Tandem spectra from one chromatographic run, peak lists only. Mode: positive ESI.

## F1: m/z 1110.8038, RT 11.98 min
158.9671 | 169
226.9528 | 1000
294.9355 | 105
362.9249 | 938
430.9172 | 912
431.9103 | 82
498.8323 | 87
498.9099 | 399
566.8751 | 259
634.8363 | 70
634.8818 | 133
702.8735 | 151
770.8584 | 75
838.8510 | 69

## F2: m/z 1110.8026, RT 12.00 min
200.9483 | 124
226.9009 | 67
226.9503 | 1000
294.9492 | 147
362.9217 | 493
430.9156 | 801
431.9253 | 111
498.9014 | 386
566.8141 | 80
566.8913 | 417
634.8621 | 149
634.8956 | 231
702.8676 | 115
770.8526 | 104

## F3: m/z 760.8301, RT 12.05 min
158.9427 | 37
158.9646 | 96
184.0728 | 1000
185.0763 | 43
200.9465 | 137
216.9226 | 118
218.9238 | 64
226.9032 | 52
226.9520 | 488
270.9838 | 65
284.0027 | 44
294.9353 | 67
352.8971 | 44
406.9440 | 42

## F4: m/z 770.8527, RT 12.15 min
120.9626 | 69
146.9859 | 34
158.9640 | 206
164.0105 | 121
184.0716 | 127
200.9584 | 36
226.9514 | 1000
227.9568 | 30
294.9409 | 88
362.9222 | 108
430.9152 | 61
626.5204 | 47
628.5428 | 55
767.5179 | 35

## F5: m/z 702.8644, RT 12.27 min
158.9632 | 251
184.0732 | 295
185.0709 | 17
200.9556 | 17
226.9514 | 1000
227.9566 | 32
228.9533 | 18
294.9363 | 56
362.9250 | 128
363.9315 | 12
430.9134 | 47

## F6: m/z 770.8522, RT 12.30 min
146.9847 | 19
158.9649 | 200
164.0111 | 44
184.0622 | 24
200.9484 | 17
226.9501 | 1000
227.9583 | 59
294.9083 | 31
294.9357 | 42
362.9222 | 185
363.9204 | 13
430.9102 | 126
498.8858 | 16
724.4831 | 13

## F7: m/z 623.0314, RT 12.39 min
289.9428 | 111
331.9500 | 110
351.9586 | 112
393.9677 | 307
413.9703 | 128
415.9723 | 105
455.9901 | 192
475.9799 | 173
477.9837 | 351
540.0068 | 959
541.0078 | 172
558.0053 | 301
558.0161 | 297
623.0294 | 1000

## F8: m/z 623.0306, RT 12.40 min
125.9918 | 89
287.9539 | 64
331.9474 | 126
351.9609 | 83
393.9701 | 316
413.9789 | 132
415.9744 | 170
455.9878 | 221
475.9887 | 261
477.9909 | 484
540.0059 | 952
540.9988 | 128
558.0190 | 387
623.0322 | 1000

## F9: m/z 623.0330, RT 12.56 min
289.9449 | 82
331.9535 | 163
351.9618 | 119
393.9683 | 212
413.9750 | 204
415.9735 | 200
455.9851 | 247
475.9930 | 218
477.9882 | 425
478.9855 | 84
540.0059 | 1000
541.0116 | 131
558.0148 | 308
623.0317 | 956

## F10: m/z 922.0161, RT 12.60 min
301.1088 | 49
301.1433 | 150
383.1534 | 57
622.0271 | 131
654.6796 | 60
789.9778 | 98
922.0234 | 1000

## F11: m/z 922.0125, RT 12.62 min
286.1696 | 59
301.1395 | 155
318.9484 | 60
384.8959 | 55
479.1539 | 56
622.0291 | 57
744.8755 | 71
760.1854 | 68
780.4336 | 53
808.1602 | 62
922.0089 | 1000

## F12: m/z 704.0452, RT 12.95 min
302.9589 | 51
643.9293 | 135
644.0145 | 1000
645.0050 | 190
645.9989 | 73

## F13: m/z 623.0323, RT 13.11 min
289.9452 | 91
331.9544 | 139
351.9610 | 76
393.9688 | 233
413.9759 | 168
415.9724 | 141
455.9878 | 215
457.9829 | 80
475.9937 | 252
477.9898 | 466
540.0068 | 1000
541.0124 | 140
558.0202 | 351
623.0322 | 915

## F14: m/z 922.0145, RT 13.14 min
310.8795 | 28
334.1566 | 35
789.9708 | 40
922.0166 | 1000

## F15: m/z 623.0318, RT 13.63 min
289.9411 | 61
331.9551 | 115
351.9561 | 92
393.9711 | 235
413.9749 | 152
415.9720 | 136
455.9884 | 201
457.9831 | 59
475.9932 | 255
477.9891 | 399
540.0068 | 1000
541.0091 | 101
558.0189 | 349
623.0327 | 968

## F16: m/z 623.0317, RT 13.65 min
289.9425 | 69
331.9534 | 130
351.9600 | 109
393.9709 | 250
413.9780 | 128
415.9692 | 122
455.9870 | 196
457.9841 | 77
475.9926 | 224
477.9878 | 410
540.0059 | 1000
541.0067 | 118
558.0175 | 339
623.0316 | 894

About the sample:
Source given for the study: animalia
Mass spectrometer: maXis
Preparation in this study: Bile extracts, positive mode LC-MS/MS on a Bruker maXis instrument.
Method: positive mode LC-MS/MS, maXis
Material: bile
Dataset: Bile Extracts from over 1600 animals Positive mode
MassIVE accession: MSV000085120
